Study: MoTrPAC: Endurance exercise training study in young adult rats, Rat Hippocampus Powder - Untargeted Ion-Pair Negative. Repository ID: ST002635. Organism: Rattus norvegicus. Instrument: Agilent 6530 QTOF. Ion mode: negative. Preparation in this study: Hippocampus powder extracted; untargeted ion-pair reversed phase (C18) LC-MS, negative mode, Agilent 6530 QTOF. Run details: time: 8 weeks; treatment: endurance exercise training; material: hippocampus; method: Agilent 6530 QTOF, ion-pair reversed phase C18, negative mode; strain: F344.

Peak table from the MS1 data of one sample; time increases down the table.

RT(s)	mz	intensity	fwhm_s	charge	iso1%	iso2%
600	802.017	2.0e3	6	-	-	-
600	513.006	1.9e3	4	-	-	-
600	673.971	1.6e3	5	-	-	-
600	791.972	1.5e3	6	-	-	-
600	891.014	1.4e3	6	-	-	-
600	642.964	1.1e3	4	-	-	-
600	893.901	1.1e3	5	-	-	-
600	574.983	1.1e3	8	-	-	-
600	1069.994	1.1e3	4	-	-	-
601	552.998	1.6e3	6	-	-	-
601	674.990	1.4e3	5	-	-	-
601	984.998	1.2e3	6	-	-	-
601	1002.009	1.1e3	6	-	-	-
602	405.029	4.6e3	6	1	21	-
602	662.012	3.7e3	7	-	-	-
602	518.086	2.6e3	6	-	-	-
602	594.005	1.5e3	7	-	-	-
602	674.084	1.4e3	9	1	48	-
602	683.217	1.4e3	10	-	-	-
602	683.999	1.2e3	7	-	-	-
602	1132.999	1.1e3	7	-	-	-
602	353.005	1.1e3	5	-	-	-
603	615.989	1.0e3	9	-	-	-
604	59.014	1.8e3	9	-	-	-
604	485.101	1.7e3	11	-	-	-
605	604.105	2.2e3	6	1	39	-
605	720.144	2.0e3	9	-	-	-
606	662.157	4.0e3	7	1	49	-
606	611.145	3.7e3	29	1	30	-
607	916.214	1.2e3	6	1	40	-
607	617.959	1.1e3	16	-	-	-
609	633.125	1.2e3	10	-	-	-
610	888.344	1.1e3	4	-	-	-
611	867.966	1.2e3	6	-	-	-
612	404.132	4.6e3	6	1	27	-
612	766.110	1.7e3	8	-	-	-
612	527.971	1.5e3	15	-	-	-
612	360.971	1.3e3	8	-	-	-
612	1040.964	1.3e3	5	-	-	-
612	744.932	1.1e3	6	-	-	-
612	845.984	1.1e3	7	-	-	-
613	700.967	3.4e3	6	-	-	-
613	722.950	2.4e3	6	1	18	-
613	390.115	1.4e3	7	-	-	-
613	426.112	1.4e3	7	-	-	-
613	744.127	1.2e3	8	-	-	-
613	124.985	1.0e3	13	-	-	-
614	689.022	1.1e3	6	-	-	-
615	803.840	1.1e3	5	-	-	-
616	762.169	3.2e3	7	1	41	15
616	726.172	2.3e3	7	1	27	15
616	784.150	1.2e3	9	-	-	-
617	217.066	3.8e3	6	-	-	-
617	435.138	3.4e3	5	1	14	-
617	302.043	3.2e3	7	-	-	-
617	463.074	1.1e3	6	-	-	-
617	784.063	1.1e3	5	-	-	-
618	457.120	2.3e3	5	-	-	-
618	299.069	2.1e3	6	-	-	-
618	444.070	2.0e3	7	-	-	-
618	466.050	1.3e3	6	-	-	-
618	381.071	1.2e3	9	-	-	-
619	909.377	2.6e3	7	1	50	25
620	387.025	1.2e3	12	-	-	-
620	346.056	1.0e3	21	-	-	-
621	705.148	2.3e3	7	1	48	-
621	734.159	1.4e3	10	-	-	-
622	774.074	2.0e3	6	-	-	-
622	495.021	1.9e3	7	-	-	-
622	748.160	1.2e3	5	-	-	-
622	890.291	1.0e3	5	-	-	-
623	695.101	4.9e3	7	1	28	-
623	752.095	3.7e3	8	1	27	-
623	637.122	2.8e3	5	1	19	-
623	717.084	2.5e3	4	-	-	-
623	572.218	2.4e3	7	-	-	-
623	689.088	2.2e3	7	1	25	-
623	1043.158	2.0e3	6	-	-	-
623	1031.219	1.4e3	6	1	81	-
623	432.026	1.4e3	6	-	-	-
623	731.113	1.2e3	7	-	-	-
623	854.042	1.1e3	13	-	-	-
623	802.061	1.1e3	4	-	-	-
623	1065.144	1.1e3	5	-	-	-
623	1009.237	1.1e3	5	-	-	-
624	991.134	3.3e3	7	1	32	-
624	963.194	3.0e3	5	1	43	-
624	1015.162	2.9e3	7	1	43	27
624	643.080	2.2e3	5	-	-	-
624	407.069	2.1e3	6	-	-	-
624	1100.150	1.8e3	6	1	29	-
624	711.110	1.7e3	5	-	-	-
624	1180.116	1.7e3	7	-	-	-
624	271.058	1.4e3	4	-	-	-
624	1094.160	1.3e3	7	-	-	-
624	1037.153	1.2e3	6	-	-	-
624	588.128	1.1e3	5	-	-	-
624	853.162	1.0e3	9	-	-	-
624	771.097	1.0e3	9	-	-	-
625	146.046	4.9e3	6	-	-	-
625	128.035	4.7e3	6	-	-	-
625	650.146	4.5e3	7	-	-	-
625	1078.167	4.5e3	6	1	44	-
625	832.061	4.0e3	8	1	34	-
625	727.132	3.8e3	6	-	-	-
625	1075.185	3.7e3	6	1	47	-
625	749.115	3.7e3	7	1	47	-
625	665.062	3.2e3	7	1	25	-
625	1158.132	3.0e3	6	1	55	-
625	976.217	2.7e3	5	-	-	-
625	1188.442	2.5e3	6	1	59	19
625	550.109	2.2e3	6	-	-	-
625	68.328	2.0e3	7	-	-	-
625	848.056	2.0e3	11	1	38	-
625	401.056	1.9e3	6	-	-	-
625	1166.458	1.8e3	6	1	74	-
625	1174.126	1.4e3	9	1	69	-
625	820.323	1.3e3	4	-	-	-
625	1124.412	1.2e3	5	-	-	-
625	798.340	1.2e3	6	-	-	-
625	663.094	1.2e3	4	-	-	-
625	791.169	1.2e3	9	1	65	-
625	1072.177	1.2e3	11	-	-	-
625	732.055	1.1e3	4	-	-	-
625	969.151	1.1e3	5	-	-	-
625	1146.394	1.0e3	5	-	-	-
625	95.350	1.0e3	6	-	-	-
626	96.010	4.8e3	5	-	-	-
626	1056.184	4.1e3	6	1	38	20
626	730.113	2.8e3	8	-	-	-
626	68.245	2.8e3	7	-	-	-
626	182.045	2.5e3	5	-	-	-
626	226.036	2.5e3	4	-	-	-
626	1053.202	2.1e3	5	-	-	-
626	1097.169	1.8e3	7	1	43	-
626	429.050	1.5e3	8	-	-	-
626	68.412	1.4e3	7	-	-	-
626	998.202	1.3e3	7	-	-	-
626	840.387	1.3e3	7	-	-	-
626	95.444	1.2e3	5	-	-	-
626	95.253	1.2e3	6	-	-	-
626	863.373	1.1e3	7	-	-	-
627	68.162	2.8e3	7	-	-	-
627	68.079	2.3e3	7	-	-	-
627	823.152	2.1e3	7	1	31	-
627	862.368	1.1e3	8	-	-	-
628	1013.178	2.9e3	6	1	35	-
629	790.164	3.2e3	8	-	-	-
630	1136.191	4.5e3	4	1	39	-
630	1158.172	3.1e3	3	-	-	-
630	587.096	1.8e3	6	-	-	-
630	743.027	1.3e3	9	-	-	-
630	1035.162	1.1e3	11	-	-	-
631	832.101	3.6e3	5	1	43	-
631	709.090	2.6e3	7	1	19	-
631	237.008	1.6e3	5	-	-	-
632	693.189	3.1e3	6	1	36	-
632	695.282	3.0e3	7	1	34	-
632	671.209	2.1e3	5	-	-	-
632	191.020	2.0e3	7	-	-	-
632	653.231	1.2e3	7	-	-	-
632	1194.148	1.1e3	6	-	-	-
633	991.084	3.8e3	6	1	37	-
633	61.989	3.8e3	10	-	-	-
633	830.190	3.8e3	5	1	36	-
633	874.152	2.3e3	6	-	-	-
633	1013.064	2.1e3	6	-	-	-
633	506.027	1.9e3	6	-	-	-
633	588.033	1.2e3	5	-	-	-
633	877.264	1.2e3	6	-	-	-
633	892.123	1.1e3	6	-	-	-
634	569.026	4.6e3	6	-	-	-
634	509.140	4.2e3	7	1	27	-
634	795.260	3.6e3	6	1	46	24
634	654.003	2.9e3	7	-	-	-
634	798.235	2.8e3	6	1	42	-
634	937.149	2.4e3	5	1	44	-
634	512.116	2.0e3	8	-	-	-
634	515.090	1.9e3	7	1	28	-
634	738.981	1.8e3	5	-	-	-
634	1081.380	1.7e3	5	1	68	-
634	1035.047	1.3e3	6	-	-	-
634	883.210	1.1e3	5	-	-	-
634	896.128	1.0e3	5	-	-	-
635	594.116	1.4e3	6	-	-	-
635	959.132	1.4e3	5	-	-	-
635	600.067	1.2e3	7	-	-	-
636	591.144	1.2e3	9	-	-	-
636	347.152	1.0e3	5	-	-	-
638	622.990	4.4e3	6	1	21	-
638	521.984	2.5e3	31	-	-	-
639	707.970	2.8e3	6	1	31	-
639	792.947	2.0e3	5	-	-	-
639	877.925	2.0e3	6	-	-	-
639	847.138	1.1e3	9	-	-	-
639	645.010	1.1e3	10	-	-	-
640	665.155	2.2e3	7	1	23	-
640	793.102	2.1e3	7	1	40	-
640	771.117	1.7e3	7	-	-	-
640	878.078	1.6e3	6	1	40	-
